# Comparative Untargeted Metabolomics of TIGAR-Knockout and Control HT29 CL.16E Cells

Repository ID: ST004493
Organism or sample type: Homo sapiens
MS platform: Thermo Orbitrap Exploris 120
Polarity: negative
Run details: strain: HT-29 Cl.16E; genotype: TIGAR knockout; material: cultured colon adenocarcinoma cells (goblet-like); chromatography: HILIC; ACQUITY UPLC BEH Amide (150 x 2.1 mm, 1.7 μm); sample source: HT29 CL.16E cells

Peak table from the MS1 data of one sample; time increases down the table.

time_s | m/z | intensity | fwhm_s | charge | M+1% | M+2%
316 | 481.0962 | 5.5e5 | 2 | - | - | -
316 | 171.0064 | 5.5e6 | 1 | 1 | 6 | -
316 | 260.0412 | 1.7e6 | 2 | 1 | 10 | -
316 | 343.0687 | 1.2e6 | 3 | 1 | 14 | -
316 | 398.9551 | 1.2e6 | 2 | - | - | -
316 | 476.0744 | 1.2e6 | 2 | - | - | -
316 | 603.0748 | 9.8e5 | 6 | - | - | -
316 | 341.0038 | 9.2e5 | 2 | - | - | -
316 | 380.9444 | 7.9e5 | 2 | - | - | -
316 | 268.0134 | 7.3e5 | 2 | - | - | -
316 | 534.0256 | 6.3e5 | 2 | - | - | -
317 | 297.0035 | 1.2e6 | 2 | - | - | -
317 | 212.9626 | 8.0e5 | 2 | - | - | -
317 | 248.9838 | 4.9e5 | 2 | - | - | -
317 | 258.0385 | 3.7e6 | 3 | - | - | -
317 | 338.0488 | 8.7e5 | 7 | - | - | -
317 | 189.0517 | 8.6e5 | 3 | - | - | -
317 | 357.1033 | 6.0e5 | 2 | - | - | -
317 | 266.9582 | 2.9e6 | 2 | - | - | -
317 | 409.0654 | 1.2e6 | 3 | - | - | -
317 | 441.0365 | 5.5e5 | 2 | - | - | -
317 | 326.9250 | 1.1e6 | 2 | - | - | -
317 | 330.8922 | 9.5e5 | 3 | 1 | 18 | -
317 | 268.9738 | 8.5e5 | 2 | - | - | -
317 | 635.1222 | 6.5e5 | 2 | - | - | -
317 | 319.0162 | 5.7e5 | 3 | - | - | -
317 | 455.0708 | 4.8e5 | 2 | - | - | -
318 | 271.0572 | 4.4e6 | 2 | 1 | 12 | -
318 | 164.9550 | 2.3e6 | 3 | - | - | -
318 | 156.9268 | 1.7e6 | 4 | - | - | -
318 | 322.0445 | 1.6e6 | 2 | 1 | 15 | -
318 | 227.0674 | 1.3e6 | 6 | 1 | 13 | -
318 | 253.9143 | 1.3e6 | 4 | 1 | 22 | -
318 | 98.9643 | 9.9e5 | 2 | - | - | -
318 | 733.0895 | 5.4e5 | 2 | 1 | 31 | -
318 | 460.0947 | 5.4e5 | 4 | - | - | -
318 | 661.0911 | 4.6e5 | 4 | - | - | -
318 | 711.1073 | 3.1e6 | 2 | 1 | 26 | 4
318 | 289.0678 | 2.7e6 | 2 | 1 | 12 | -
318 | 175.9369 | 1.3e6 | 2 | - | - | -
318 | 254.9112 | 1.1e6 | 3 | - | - | -
318 | 290.0882 | 1.1e6 | 2 | 1 | 17 | -
318 | 418.0228 | 5.6e5 | 2 | - | - | -
318 | 621.0852 | 1.8e6 | 4 | 1 | 23 | -
318 | 79.9573 | 5.6e5 | 3 | - | - | -
318 | 433.0951 | 5.2e5 | 3 | - | - | -
318 | 212.9806 | 1.7e6 | 2 | - | - | -
318 | 136.9645 | 9.5e5 | 2 | - | - | -
318 | 165.0193 | 5.4e5 | 3 | - | - | -
319 | 664.0906 | 3.6e6 | 4 | 1 | 24 | 14
319 | 216.9094 | 2.8e6 | 3 | - | - | -
319 | 164.9550 | 2.3e6 | 1 | - | - | -
319 | 97.9595 | 1.3e6 | 3 | - | - | -
319 | 176.9336 | 8.7e5 | 4 | - | - | -
319 | 236.8837 | 1.2e6 | 2 | - | - | -
319 | 195.9269 | 7.2e5 | 2 | - | - | -
319 | 259.8395 | 5.3e5 | 1 | - | - | -
319 | 196.8853 | 4.8e5 | 4 | - | - | -
320 | 451.0443 | 2.5e6 | 3 | 1 | 9 | 7
320 | 79.9573 | 5.8e5 | 2 | - | - | -
320 | 118.9421 | 9.5e5 | 3 | - | - | -
320 | 354.0801 | 7.2e5 | 4 | 1 | 18 | -
320 | 176.9169 | 6.7e5 | 2 | - | - | -
320 | 114.0561 | 1.9e6 | 2 | - | - | -
320 | 146.0459 | 1.0e6 | 3 | - | - | -
320 | 185.9645 | 6.0e5 | 21 | - | - | -
320 | 530.9609 | 5.5e5 | 1 | - | - | -
320 | 326.9793 | 3.9e6 | 2 | - | - | -
320 | 164.9550 | 2.5e6 | 3 | - | - | -
320 | 684.9971 | 7.3e5 | 2 | - | - | -
320 | 663.0860 | 5.5e5 | 2 | - | - | -
320 | 152.5346 | 4.7e5 | 2 | - | - | -
321 | 470.9782 | 3.0e6 | 1 | 1 | 10 | 9
321 | 198.0327 | 2.1e6 | 9 | - | - | -
321 | 266.9582 | 2.0e6 | 1 | - | - | -
321 | 420.9956 | 1.8e6 | 1 | - | - | -
321 | 488.9888 | 1.2e6 | 1 | - | - | -
321 | 663.0153 | 1.2e6 | 2 | - | - | -
321 | 432.9932 | 9.9e5 | 2 | - | - | -
321 | 85.0295 | 9.6e5 | 3 | - | - | -
321 | 259.0129 | 5.7e5 | 2 | - | - | -
321 | 311.0287 | 4.8e5 | 2 | - | - | -
321 | 282.0203 | 5.5e6 | 2 | 2 | 18 | -
321 | 399.0952 | 8.8e5 | 3 | - | - | -
321 | 129.0194 | 6.7e5 | 3 | - | - | -
321 | 879.0991 | 3.1e6 | 2 | 1 | 29 | 10
321 | 202.0788 | 3.0e6 | 7 | - | - | -
321 | 691.1651 | 2.7e6 | 2 | 1 | 28 | -
321 | 111.0200 | 1.6e6 | 4 | - | - | -
321 | 453.0202 | 1.4e6 | 2 | 1 | 12 | -
321 | 522.0419 | 1.0e6 | 2 | 1 | 20 | -
321 | 603.0042 | 6.1e5 | 2 | - | - | -
321 | 880.1746 | 5.5e5 | 2 | - | - | -
321 | 587.0297 | 4.0e6 | 2 | 1 | 17 | 5
321 | 755.0745 | 2.2e6 | 2 | 1 | 21 | 7
321 | 335.0263 | 2.2e6 | 2 | 1 | 12 | -
321 | 323.0287 | 2.1e6 | 3 | 1 | 12 | 18
321 | 330.0403 | 1.9e6 | 5 | - | - | -
321 | 687.0624 | 1.6e6 | 2 | 1 | 31 | -
321 | 314.0416 | 1.0e6 | 3 | - | - | -
321 | 543.0091 | 7.8e5 | 2 | - | - | -
321 | 667.1287 | 7.0e5 | 2 | - | - | -
321 | 643.0250 | 5.7e5 | 3 | - | - | -
321 | 637.0799 | 5.6e5 | 2 | - | - | -
321 | 157.0142 | 5.1e5 | 2 | - | - | -
322 | 483.0421 | 4.7e6 | 2 | 1 | 15 | 3
322 | 412.9691 | 3.3e6 | 2 | 1 | 13 | -
322 | 453.0313 | 2.1e6 | 2 | - | - | -
322 | 138.9801 | 1.8e6 | 3 | - | - | -
322 | 543.0633 | 1.4e6 | 2 | - | - | -
322 | 306.0401 | 1.4e6 | 3 | - | - | -
322 | 512.9982 | 1.0e6 | 2 | - | - | -
322 | 304.0371 | 7.4e5 | 5 | - | - | -
322 | 337.0350 | 6.9e5 | 3 | - | - | -
322 | 649.0780 | 6.7e5 | 2 | - | - | -
322 | 901.0811 | 5.8e5 | 2 | - | - | -
322 | 474.0587 | 5.5e5 | 2 | - | - | -
322 | 113.0357 | 4.6e6 | 5 | 1 | 5 | 3
322 | 246.9681 | 3.0e6 | 2 | - | - | -
322 | 228.9575 | 1.8e6 | 2 | - | - | -
322 | 468.9987 | 1.1e6 | 2 | - | - | -
322 | 150.9802 | 8.9e5 | 2 | - | - | -
322 | 259.0572 | 8.1e5 | 3 | - | - | -
322 | 175.0248 | 8.0e5 | 2 | - | - | -
322 | 324.9455 | 7.0e5 | 2 | - | - | -
322 | 618.1122 | 6.9e5 | 2 | 1 | 28 | -
322 | 635.1391 | 6.6e5 | 2 | 1 | 32 | -
322 | 467.0794 | 6.2e5 | 2 | - | - | -
322 | 174.9469 | 5.4e5 | 3 | - | - | -
322 | 614.1002 | 4.7e5 | 2 | - | - | -
322 | 216.9575 | 6.3e5 | 2 | - | - | -
322 | 211.0014 | 5.0e5 | 2 | - | - | -
323 | 114.0197 | 2.0e6 | 4 | - | - | -
323 | 229.0119 | 1.9e6 | 4 | 1 | 7 | -
323 | 608.0973 | 9.7e5 | 3 | - | - | -
323 | 88.9880 | 9.0e5 | 2 | - | - | -
323 | 798.0657 | 7.0e5 | 1 | - | - | -
323 | 153.0282 | 6.6e5 | 2 | - | - | -
323 | 87.0087 | 5.2e5 | 8 | - | - | -
323 | 132.0302 | 4.5e6 | 2 | - | - | -
323 | 300.0490 | 4.1e6 | 2 | 1 | 8 | 28
323 | 524.0800 | 1.9e6 | 2 | 1 | 15 | -
323 | 320.0558 | 1.8e6 | 6 | - | - | -
323 | 343.0906 | 2.1e6 | 2 | 1 | 12 | -
323 | 101.0244 | 8.6e5 | 5 | - | - | -
323 | 777.1589 | 6.6e5 | 5 | 1 | 35 | -
324 | 363.0793 | 8.5e5 | 3 | - | - | -
324 | 250.0210 | 7.7e5 | 3 | - | - | -
324 | 284.0976 | 7.2e5 | 2 | - | - | -
324 | 152.0442 | 5.3e5 | 3 | - | - | -
324 | 133.0143 | 4.1e6 | 9 | - | - | -
324 | 283.1136 | 1.9e6 | 2 | 1 | 8 | -
324 | 582.1695 | 4.6e5 | 3 | - | - | -
324 | 261.1317 | 7.8e5 | 1 | - | - | -
324 | 237.0075 | 7.2e5 | 3 | - | - | -
324 | 494.1491 | 4.8e5 | 3 | - | - | -
325 | 341.0973 | 6.1e6 | 2 | 1 | 9 | -
325 | 472.1672 | 3.9e6 | 2 | 1 | 15 | 2
325 | 603.2370 | 2.1e6 | 2 | 1 | 21 | -
325 | 945.3417 | 1.6e6 | 2 | 1 | 31 | -
325 | 734.3065 | 1.3e6 | 2 | 1 | 26 | -
325 | 865.3758 | 6.4e5 | 2 | 1 | 35 | -
325 | 683.2032 | 4.0e6 | 2 | 1 | 18 | 6
325 | 104.0353 | 2.5e6 | 1 | 1 | 10 | -
325 | 814.2728 | 2.1e6 | 2 | 1 | 23 | 10
325 | 183.9675 | 1.5e6 | 5 | - | - | -
325 | 1025.3079 | 1.4e6 | 2 | 1 | 28 | -
325 | 114.0197 | 1.1e6 | 5 | - | - | -
325 | 574.1158 | 9.5e5 | 3 | 1 | 18 | -
325 | 828.7040 | 5.5e5 | 2 | 2 | 56 | -
325 | 894.2390 | 2.9e6 | 2 | 1 | 32 | 7
325 | 70.2337 | 8.9e5 | 1 | - | - | -
325 | 785.1526 | 5.4e5 | 2 | - | - | -
325 | 959.7734 | 5.3e5 | 1 | 2 | 60 | -
326 | 934.2220 | 7.7e5 | 1 | - | - | -
326 | 308.0055 | 6.1e5 | 4 | - | - | -
326 | 193.0213 | 5.1e5 | 4 | - | - | -
326 | 176.9359 | 5.1e6 | 3 | - | - | -
326 | 104.0353 | 4.6e6 | 1 | - | - | -
326 | 974.2049 | 3.5e6 | 2 | 1 | 24 | 8
326 | 158.9253 | 1.2e6 | 4 | - | - | -
326 | 422.0611 | 8.9e5 | 4 | - | - | -
326 | 868.6875 | 8.0e5 | 1 | - | - | -
326 | 80.9633 | 6.9e5 | 3 | - | - | -
326 | 909.1718 | 4.8e5 | 2 | - | - | -
327 | 501.0305 | 4.8e6 | 2 | 1 | 10 | -
327 | 908.6705 | 9.0e5 | 2 | - | - | -
327 | 269.9953 | 5.2e5 | 3 | - | - | -
327 | 803.1528 | 5.0e5 | 2 | - | - | -
327 | 712.0665 | 4.9e5 | 2 | - | - | -
327 | 120.9809 | 4.2e6 | 4 | - | - | -
327 | 232.0105 | 2.5e6 | 6 | 1 | 5 | -
327 | 403.0533 | 2.5e6 | 3 | 1 | 8 | -
327 | 443.0459 | 1.9e6 | 4 | - | - | -
327 | 70.2337 | 1.4e6 | 2 | - | - | -
327 | 614.0894 | 1.4e6 | 2 | 1 | 16 | -
327 | 288.0059 | 1.3e6 | 4 | - | - | -
327 | 865.1182 | 1.3e6 | 2 | 1 | 22 | -
327 | 311.9769 | 9.1e5 | 3 | - | - | -
327 | 198.9581 | 7.4e5 | 2 | - | - | -
327 | 200.9472 | 7.2e5 | 3 | - | - | -
327 | 948.6535 | 6.8e5 | 2 | 2 | 67 | -
327 | 271.9843 | 6.7e5 | 3 | - | - | -
327 | 211.0256 | 5.1e5 | 4 | - | - | -
327 | 93.6824 | 4.8e5 | 2 | - | - | -
327 | 654.0826 | 1.5e6 | 2 | 1 | 15 | -
327 | 446.0703 | 1.1e6 | 2 | 1 | 20 | -
327 | 259.0572 | 7.1e5 | 3 | - | - | -
327 | 621.0376 | 5.6e5 | 2 | - | - | -
327 | 364.0815 | 4.8e5 | 3 | - | - | -
327 | 565.1394 | 4.6e5 | 3 | - | - | -
327 | 565.0973 | 1.3e6 | 2 | - | - | -
327 | 776.1330 | 1.3e6 | 1 | 1 | 18 | -
327 | 176.5270 | 6.9e5 | 2 | - | - | -
327 | 481.0308 | 6.6e5 | 3 | - | - | -
327 | 167.5217 | 5.0e5 | 2 | - | - | -
328 | 164.9549 | 2.4e6 | 5 | - | - | -
328 | 309.0399 | 7.5e5 | 5 | - | - | -
328 | 732.0473 | 4.8e5 | 2 | - | - | -
328 | 300.0490 | 3.6e6 | 3 | - | - | -
328 | 636.1201 | 2.7e6 | 1 | 1 | 17 | -
328 | 132.0302 | 2.0e6 | 1 | - | - | -
328 | 847.1560 | 1.4e6 | 1 | - | - | -
328 | 80.9651 | 7.1e5 | 2 | - | - | -
328 | 376.0425 | 6.2e5 | 2 | - | - | -
328 | 391.0210 | 1.0e6 | 3 | - | - | -
328 | 152.9958 | 9.7e5 | 1 | - | - | -
328 | 336.0508 | 9.6e5 | 2 | - | - | -
328 | 851.1757 | 8.5e5 | 1 | - | - | -
328 | 241.0467 | 6.7e5 | 3 | - | - | -
328 | 378.0255 | 6.4e5 | 2 | - | - | -
328 | 218.0128 | 5.5e5 | 2 | - | - | -
328 | 658.1027 | 5.4e5 | 1 | - | - | -
328 | 425.0840 | 5.2e6 | 2 | 1 | 11 | -
328 | 236.0234 | 2.5e6 | 2 | 1 | 10 | 6
328 | 608.0976 | 2.1e6 | 2 | 1 | 20 | -
328 | 115.0037 | 2.0e6 | 4 | - | - | -
328 | 306.0402 | 1.6e6 | 7 | - | - | -
328 | 640.1404 | 1.5e6 | 2 | - | - | -
328 | 294.0150 | 1.3e6 | 2 | - | - | -
328 | 136.9645 | 8.7e5 | 4 | - | - | -
328 | 246.9681 | 7.5e5 | 4 | - | - | -
328 | 228.9574 | 6.5e5 | 4 | - | - | -
328 | 438.0204 | 5.9e5 | 2 | - | - | -
328 | 447.0659 | 5.7e5 | 2 | - | - | -
328 | 407.0734 | 4.8e5 | 2 | - | - | -
328 | 642.0848 | 4.6e5 | 4 | - | - | -
329 | 275.0885 | 9.7e5 | 3 | - | - | -
329 | 88.9880 | 9.5e5 | 3 | - | - | -
329 | 315.9969 | 7.8e5 | 2 | - | - | -
329 | 855.1958 | 6.3e5 | 1 | - | - | -
329 | 145.0619 | 5.5e5 | 6 | - | - | -
329 | 196.9942 | 5.4e5 | 5 | - | - | -
329 | 252.0045 | 5.3e5 | 3 | - | - | -
329 | 662.1224 | 4.8e5 | 2 | - | - | -
329 | 204.0149 | 4.6e5 | 2 | - | - | -
329 | 140.0118 | 4.0e6 | 2 | - | - | -
329 | 338.0665 | 2.6e6 | 3 | 1 | 12 | 5
329 | 305.0641 | 5.8e5 | 3 | - | - | -
329 | 171.0064 | 5.2e5 | 3 | - | - | -
329 | 104.0353 | 5.7e6 | 4 | - | - | -
329 | 429.1041 | 5.5e6 | 2 | 1 | 13 | -
329 | 132.0302 | 3.6e6 | 2 | - | - | -
329 | 236.0305 | 2.5e6 | 2 | 1 | 8 | -
329 | 152.9958 | 2.5e6 | 2 | - | - | -
329 | 451.0860 | 2.3e6 | 2 | 1 | 10 | -
329 | 313.9739 | 1.1e6 | 2 | - | - | -
329 | 228.0643 | 9.5e5 | 2 | - | - | -
329 | 859.2159 | 6.8e5 | 2 | 1 | 33 | -
329 | 252.0626 | 6.8e5 | 3 | - | - | -
329 | 367.0784 | 5.8e5 | 2 | - | - | -
329 | 165.0193 | 5.5e5 | 5 | - | - | -
329 | 666.1429 | 4.8e5 | 2 | - | - | -
329 | 515.1032 | 4.7e5 | 2 | - | - | -
330 | 519.1165 | 1.1e6 | 2 | 1 | 25 | -
330 | 215.0458 | 8.6e5 | 2 | - | - | -
330 | 512.5736 | 6.9e5 | 5 | 2 | 36 | -
330 | 331.0719 | 6.7e5 | 2 | - | - | -
330 | 550.1839 | 5.7e5 | 2 | - | - | -
330 | 224.0677 | 5.7e5 | 3 | - | - | -
330 | 304.0609 | 5.2e6 | 4 | - | - | -
330 | 290.0994 | 4.2e6 | 2 | 1 | 9 | -
330 | 243.0622 | 7.8e5 | 2 | - | - | -
330 | 563.1236 | 6.3e5 | 4 | - | - | -
330 | 194.9058 | 4.0e6 | 3 | - | - | -
330 | 112.9611 | 1.9e6 | 8 | - | - | -
330 | 304.0371 | 1.8e6 | 3 | - | - | -
330 | 183.9674 | 1.5e6 | 3 | - | - | -
330 | 318.0943 | 9.8e5 | 2 | - | - | -
330 | 154.9474 | 8.7e5 | 5 | - | - | -
330 | 195.9059 | 6.7e5 | 3 | - | - | -
330 | 174.9468 | 2.2e6 | 1 | - | - | -
330 | 273.0381 | 1.4e6 | 2 | 1 | 10 | 19
330 | 506.0235 | 9.0e5 | 2 | - | - | -
330 | 580.1024 | 7.9e5 | 3 | - | - | -
330 | 172.9579 | 7.8e5 | 4 | - | - | -
330 | 444.0673 | 7.5e5 | 2 | - | - | -
330 | 214.9419 | 7.2e5 | 4 | - | - | -
330 | 339.1993 | 6.9e5 | 5 | - | - | -
330 | 232.9524 | 6.0e5 | 1 | - | - | -
330 | 116.9285 | 5.7e5 | 4 | - | - | -
330 | 325.1844 | 5.5e5 | 6 | - | - | -
330 | 216.9575 | 5.1e5 | 4 | - | - | -
330 | 556.1649 | 5.1e5 | 1 | - | - | -
330 | 270.9681 | 4.8e5 | 1 | - | - | -
331 | 312.0255 | 1.3e6 | 2 | - | - | -
331 | 138.9802 | 1.1e6 | 5 | - | - | -
331 | 117.0193 | 1.1e6 | 3 | - | - | -
331 | 334.0075 | 9.0e5 | 2 | - | - | -
331 | 553.0551 | 8.5e5 | 2 | 1 | 25 | -
331 | 214.9962 | 6.6e5 | 2 | - | - | -
331 | 199.0013 | 6.4e5 | 5 | - | - | -
331 | 272.8832 | 6.1e5 | 2 | - | - | -
331 | 597.0815 | 5.3e5 | 2 | - | - | -
331 | 378.1084 | 4.8e5 | 3 | - | - | -
331 | 174.9469 | 3.1e6 | 2 | - | - | -
331 | 168.9908 | 2.3e6 | 5 | - | - | -
331 | 234.9137 | 2.1e6 | 2 | - | - | -
331 | 211.0013 | 1.4e6 | 4 | - | - | -
331 | 401.0152 | 9.4e5 | 2 | - | - | -
331 | 274.8723 | 8.2e5 | 2 | - | - | -
331 | 415.9898 | 7.5e5 | 2 | - | - | -
331 | 242.9911 | 5.7e5 | 2 | - | - | -
331 | 252.9243 | 5.6e5 | 2 | - | - | -
331 | 312.8911 | 5.3e5 | 1 | - | - | -
331 | 312.9497 | 4.9e5 | 2 | - | - | -
331 | 576.1252 | 4.7e5 | 2 | - | - | -
331 | 577.0114 | 2.7e6 | 2 | 1 | 15 | -
331 | 183.9675 | 1.4e6 | 2 | - | - | -
331 | 341.1083 | 1.1e6 | 2 | 1 | 15 | -
331 | 438.0205 | 6.9e5 | 2 | - | - | -
331 | 520.9868 | 6.2e5 | 1 | - | - | -
331 | 460.9654 | 6.0e5 | 2 | - | - | -
331 | 353.0291 | 5.0e5 | 2 | - | - | -
331 | 634.0979 | 4.7e5 | 2 | - | - | -
331 | 96.9601 | 4.1e6 | 3 | - | - | -
331 | 388.9440 | 2.0e6 | 3 | - | - | -
332 | 119.0170 | 6.2e6 | 3 | - | - | -
332 | 154.9751 | 2.1e6 | 3 | - | - | -
332 | 178.8843 | 1.3e6 | 2 | - | - | -
332 | 326.9889 | 1.1e6 | 2 | - | - | -
332 | 439.0854 | 8.6e5 | 2 | - | - | -
332 | 351.0230 | 4.7e5 | 2 | - | - | -
332 | 563.0783 | 4.6e5 | 2 | - | - | -
332 | 432.9841 | 6.7e5 | 2 | - | - | -
332 | 112.0517 | 3.9e6 | 2 | - | - | -
332 | 198.9178 | 1.1e6 | 2 | - | - | -
332 | 431.0358 | 5.3e5 | 2 | - | - | -
332 | 194.9004 | 5.0e5 | 4 | - | - | -
332 | 667.1256 | 4.8e5 | 2 | - | - | -
332 | 76.9701 | 5.3e6 | 2 | - | - | -
332 | 158.9254 | 3.7e6 | 2 | - | - | -
333 | 112.9611 | 1.9e6 | 6 | - | - | -
333 | 293.5339 | 5.0e5 | 3 | - | - | -
333 | 403.5551 | 4.8e5 | 2 | - | - | -
333 | 197.8950 | 9.8e5 | 4 | - | - | -
333 | 303.0294 | 8.3e5 | 3 | - | - | -
333 | 295.5476 | 7.9e5 | 2 | - | - | -
333 | 588.0751 | 4.9e6 | 2 | 1 | 15 | 4
333 | 393.1080 | 2.1e6 | 4 | 1 | 19 | -
333 | 305.5508 | 1.8e6 | 3 | - | - | -
333 | 338.0487 | 1.0e6 | 3 | - | - | -
333 | 337.0171 | 9.1e5 | 3 | - | - | -
333 | 127.0513 | 7.9e5 | 2 | - | - | -
334 | 505.9788 | 3.0e6 | 3 | 1 | 12 | -
334 | 158.9159 | 2.0e6 | 2 | - | - | -
334 | 253.0466 | 1.8e6 | 7 | - | - | -
334 | 708.0900 | 9.0e5 | 3 | 1 | 21 | -
334 | 178.9222 | 5.1e5 | 2 | - | - | -
334 | 224.9806 | 5.0e5 | 3 | - | - | -
334 | 426.0217 | 4.6e5 | 3 | - | - | -
334 | 184.9856 | 4.0e6 | 2 | 1 | 3 | -
334 | 164.9549 | 2.5e6 | 5 | - | - | -
334 | 305.5558 | 7.2e5 | 4 | - | - | -
334 | 252.4859 | 6.4e5 | 3 | - | - | -
334 | 553.0916 | 1.2e6 | 2 | 1 | 22 | -
334 | 261.0729 | 8.2e5 | 3 | - | - | -
334 | 446.9496 | 7.1e5 | 3 | - | - | -
334 | 225.0517 | 5.2e5 | 8 | - | - | -
334 | 210.0285 | 1.6e6 | 2 | - | - | -
334 | 581.1341 | 1.5e6 | 2 | - | - | -
334 | 308.0055 | 1.2e6 | 4 | - | - | -
334 | 405.9819 | 8.5e5 | 3 | - | - | -
334 | 118.9516 | 6.7e5 | 5 | - | - | -
334 | 300.0491 | 5.7e5 | 3 | - | - | -
335 | 254.9004 | 1.0e6 | 2 | - | - | -
335 | 198.9179 | 2.4e6 | 4 | - | - | -
335 | 310.9575 | 2.1e6 | 2 | - | - | -
335 | 252.9520 | 1.4e6 | 3 | - | - | -
335 | 428.8557 | 5.7e5 | 4 | - | - | -
335 | 398.0529 | 5.1e5 | 3 | 2 | 31 | -
335 | 166.9751 | 2.4e6 | 3 | - | - | -
335 | 330.8794 | 9.0e5 | 6 | - | - | -
335 | 84.4537 | 1.3e6 | 1 | - | - | -
335 | 84.0455 | 4.9e5 | 3 | - | - | -
335 | 322.9576 | 4.6e5 | 2 | - | - | -
336 | 164.9550 | 2.5e6 | 5 | - | - | -
336 | 247.0572 | 6.3e5 | 3 | - | - | -
336 | 606.0744 | 2.5e6 | 1 | - | - | -
336 | 198.0327 | 1.9e6 | 16 | - | - | -
